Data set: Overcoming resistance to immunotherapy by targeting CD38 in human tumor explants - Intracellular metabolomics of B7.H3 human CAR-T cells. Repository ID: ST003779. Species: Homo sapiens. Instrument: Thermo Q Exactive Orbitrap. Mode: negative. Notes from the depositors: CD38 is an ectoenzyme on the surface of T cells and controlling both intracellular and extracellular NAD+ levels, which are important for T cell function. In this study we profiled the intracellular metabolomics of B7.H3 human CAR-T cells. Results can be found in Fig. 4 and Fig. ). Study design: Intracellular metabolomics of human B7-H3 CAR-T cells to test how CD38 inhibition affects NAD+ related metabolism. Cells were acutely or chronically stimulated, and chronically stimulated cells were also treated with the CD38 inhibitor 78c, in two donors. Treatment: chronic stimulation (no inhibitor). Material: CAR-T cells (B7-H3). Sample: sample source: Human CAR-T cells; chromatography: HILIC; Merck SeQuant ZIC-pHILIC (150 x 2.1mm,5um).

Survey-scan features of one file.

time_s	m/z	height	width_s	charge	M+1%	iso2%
528	329.922	5.9e5	17	-	-	-
528	228.009	5.7e5	16	-	-	-
528	206.030	5.7e5	9	-	-	-
528	321.003	5.2e5	7	-	-	-
528	244.022	4.8e5	10	-	-	-
528	278.014	4.8e5	6	-	-	-
528	271.069	4.6e5	9	-	-	-
528	162.070	4.6e5	11	-	-	-
528	141.019	4.1e5	25	-	-	-
528	378.072	4.1e5	11	-	-	-
528	141.030	4.0e5	9	-	-	-
528	220.046	3.3e5	8	-	-	-
528	153.019	3.2e5	13	-	-	-
528	104.007	3.0e5	8	-	-	-
528	158.045	2.9e5	11	-	-	-
528	313.032	2.8e5	10	-	-	-
528	346.058	2.6e5	8	-	-	-
528	241.046	2.5e5	10	-	-	-
528	266.049	2.5e5	5	-	-	-
528	102.019	2.4e5	17	-	-	-
528	273.037	2.4e5	7	-	-	-
528	273.061	2.2e5	7	-	-	-
528	243.051	2.2e5	8	-	-	-
528	302.051	2.1e5	20	-	-	-
528	409.025	2.1e5	9	-	-	-
528	236.105	1.5e5	62	-	-	-
529	201.017	1.2e6	8	-	-	-
529	331.047	1.2e6	9	-	-	-
529	364.118	1.2e6	11	-	-	-
529	208.985	1.2e6	10	-	-	-
529	237.061	1.0e6	9	-	-	-
529	363.084	1.0e6	9	-	-	-
529	275.040	1.0e6	11	-	-	-
529	114.019	8.2e5	10	-	-	-
529	159.029	7.2e5	21	-	-	-
529	119.035	6.6e5	13	-	-	-
529	154.014	6.3e5	25	-	-	-
529	243.061	6.2e5	8	-	-	-
529	144.030	6.1e5	17	-	-	-
529	247.045	6.0e5	26	-	-	-
529	112.988	5.8e5	11	-	-	-
529	276.072	4.8e5	11	-	-	-
529	246.062	4.8e5	9	-	-	-
529	203.014	4.7e5	6	-	-	-
529	168.836	4.5e5	11	-	-	-
529	198.040	4.3e5	9	-	-	-
529	172.830	4.2e5	7	-	-	-
529	97.973	3.9e5	17	-	-	-
529	187.072	3.8e5	9	-	-	-
529	352.027	3.7e5	8	-	-	-
529	124.988	3.6e5	25	-	-	-
529	350.077	3.6e5	18	-	-	-
529	362.089	3.4e5	8	-	-	-
529	329.152	3.3e5	11	-	-	-
529	229.035	3.1e5	10	-	-	-
529	389.984	2.9e5	8	-	-	-
529	407.989	2.8e5	7	-	-	-
529	212.056	2.8e5	13	-	-	-
529	84.951	2.7e5	8	-	-	-
529	211.024	2.7e5	11	-	-	-
529	262.064	2.4e5	14	-	-	-
529	214.035	2.4e5	8	-	-	-
529	175.013	2.3e5	7	-	-	-
529	275.935	2.3e5	7	-	-	-
529	271.056	2.2e5	26	-	-	-
529	162.076	2.1e5	10	-	-	-
529	255.014	2.1e5	7	-	-	-
529	210.040	2.0e5	14	-	-	-
529	407.083	2.0e5	11	-	-	-
529	378.097	2.0e5	6	-	-	-
529	229.082	2.0e5	11	-	-	-
529	367.069	1.9e5	11	-	-	-
529	127.040	1.8e5	5	-	-	-
529	419.063	1.7e5	11	-	-	-
530	351.074	1.2e6	8	-	-	-
530	139.051	7.8e5	10	-	-	-
530	335.090	7.6e5	7	-	-	-
530	277.056	6.9e5	25	-	-	-
530	184.985	6.2e5	8	-	-	-
530	350.030	6.0e5	8	-	-	-
530	170.833	5.7e5	14	-	-	-
530	142.014	5.6e5	22	-	-	-
530	82.954	5.5e5	9	-	-	-
530	125.024	4.1e5	77	-	-	-
530	151.051	4.1e5	11	-	-	-
530	210.982	4.0e5	15	-	-	-
530	164.836	3.6e5	9	-	-	-
530	169.014	3.5e5	11	-	-	-
530	351.121	3.3e5	7	-	-	-
530	330.051	3.1e5	8	-	-	-
530	173.045	3.0e5	11	-	-	-
530	189.004	2.8e5	7	-	-	-
530	361.021	2.6e5	10	-	-	-
530	287.040	2.5e5	11	-	-	-
530	155.035	2.5e5	22	-	-	-
530	409.986	2.4e5	8	-	-	-
530	215.019	2.0e5	11	-	-	-
530	226.035	1.9e5	7	-	-	-
530	334.093	1.8e5	5	-	-	-
530	183.030	1.5e5	9	-	-	-
531	549.173	5.1e5	8	-	-	-
531	307.095	4.7e5	6	-	-	-
531	168.030	3.5e5	10	-	-	-
531	355.051	3.1e5	7	-	-	-
531	333.027	3.0e5	9	-	-	-
531	371.046	3.0e5	8	-	-	-
531	233.030	2.9e5	11	-	-	-
531	115.040	2.7e5	44	-	-	-
531	398.042	2.1e5	6	-	-	-
531	377.072	2.1e5	10	-	-	-
531	221.031	1.7e5	7	-	-	-
531	244.046	1.7e5	9	-	-	-
531	359.061	1.6e5	7	-	-	-
531	230.030	1.6e5	6	-	-	-
532	162.839	1.2e6	9	-	-	-
532	160.842	1.2e6	9	-	-	-
532	391.088	1.1e6	10	1	19	60
532	309.046	8.5e5	7	-	-	-
532	396.045	4.6e5	7	-	-	-
532	307.030	3.9e5	6	-	-	-
532	165.018	3.8e5	20	-	-	-
532	143.035	3.8e5	26	-	-	-
532	448.122	2.7e5	9	-	-	-
532	152.082	2.7e5	16	-	-	-
532	274.056	2.1e5	15	-	-	-
532	186.982	1.8e5	6	-	-	-
532	336.045	1.8e5	20	-	-	-
532	338.044	1.5e5	5	-	-	-
533	96.977	6.9e5	7	-	-	-
533	336.109	6.3e5	6	-	-	-
533	179.019	6.3e5	18	-	-	-
533	352.093	6.0e5	7	-	-	-
533	405.095	5.5e5	7	-	-	-
533	196.025	5.2e5	10	-	-	-
533	409.098	5.1e5	7	-	-	-
533	228.964	4.7e5	7	-	-	-
533	364.068	3.4e5	7	-	-	-
533	428.109	3.2e5	7	-	-	-
533	201.802	3.0e5	6	-	-	-
533	78.959	2.9e5	6	-	-	-
533	375.085	2.8e5	5	-	-	-
533	74.962	2.6e5	7	-	-	-
533	282.091	2.3e5	6	-	-	-
533	360.069	2.2e5	8	-	-	-
533	136.891	2.1e5	13	-	-	-
533	219.070	2.1e5	8	-	-	-
533	241.071	2.1e5	8	-	-	-
533	281.150	1.8e5	9	-	-	-
533	136.004	1.5e5	10	-	-	-
535	319.047	7.2e5	7	-	-	-
535	348.073	6.3e5	6	1	30	-
535	136.863	5.4e5	10	-	-	-
535	230.019	3.6e5	8	-	-	-
535	347.042	3.1e5	7	-	-	-
535	100.004	1.9e5	11	-	-	-
535	248.973	1.7e5	36	-	-	-
535	363.073	1.5e5	5	-	-	-
535	227.031	1.5e5	6	-	-	-
536	308.066	1.3e6	14	-	-	-
536	222.998	9.0e5	9	-	-	-
536	192.988	7.9e5	9	-	-	-
536	152.996	7.4e5	14	-	-	-
536	397.109	6.5e5	7	-	-	-
536	181.027	4.9e5	8	-	-	-
536	128.983	2.9e5	24	-	-	-
536	167.011	2.6e5	7	-	-	-
536	263.021	2.5e5	14	-	-	-
536	129.055	2.3e5	36	-	-	-
536	101.061	1.5e5	10	-	-	-
537	334.058	7.8e5	11	-	-	-
537	345.067	5.6e5	14	-	-	-
537	224.995	3.4e5	8	-	-	-
537	195.051	3.2e5	11	-	-	-
537	293.068	3.0e5	16	-	-	-
537	125.001	2.7e5	9	-	-	-
537	402.115	1.8e5	15	-	-	-
537	271.017	1.7e5	14	-	-	-
537	460.130	1.6e5	9	-	-	-
538	357.067	5.8e5	16	-	-	-
538	610.173	3.8e5	7	-	-	-
538	288.119	3.3e5	10	-	-	-
538	327.056	3.2e5	13	-	-	-
538	78.959	2.4e5	5	-	-	-
538	149.994	2.1e5	36	-	-	-
538	148.040	1.7e5	16	-	-	-
538	135.056	1.5e5	21	-	-	-
538	127.040	1.4e5	18	-	-	-
539	373.044	1.1e6	9	-	-	-
539	369.044	5.3e5	9	-	-	-
539	329.072	4.0e5	10	-	-	-
539	513.107	3.1e5	6	-	-	-
539	257.077	3.0e5	14	-	-	-
539	202.996	2.9e5	13	-	-	-
539	679.248	2.0e5	6	-	-	-
539	151.040	1.9e5	6	-	-	-
539	359.035	1.9e5	9	-	-	-
540	84.770	5.4e5	10	-	-	-
540	235.093	4.2e5	13	-	-	-
540	361.055	3.1e5	12	-	-	-
540	479.084	2.9e5	10	-	-	-
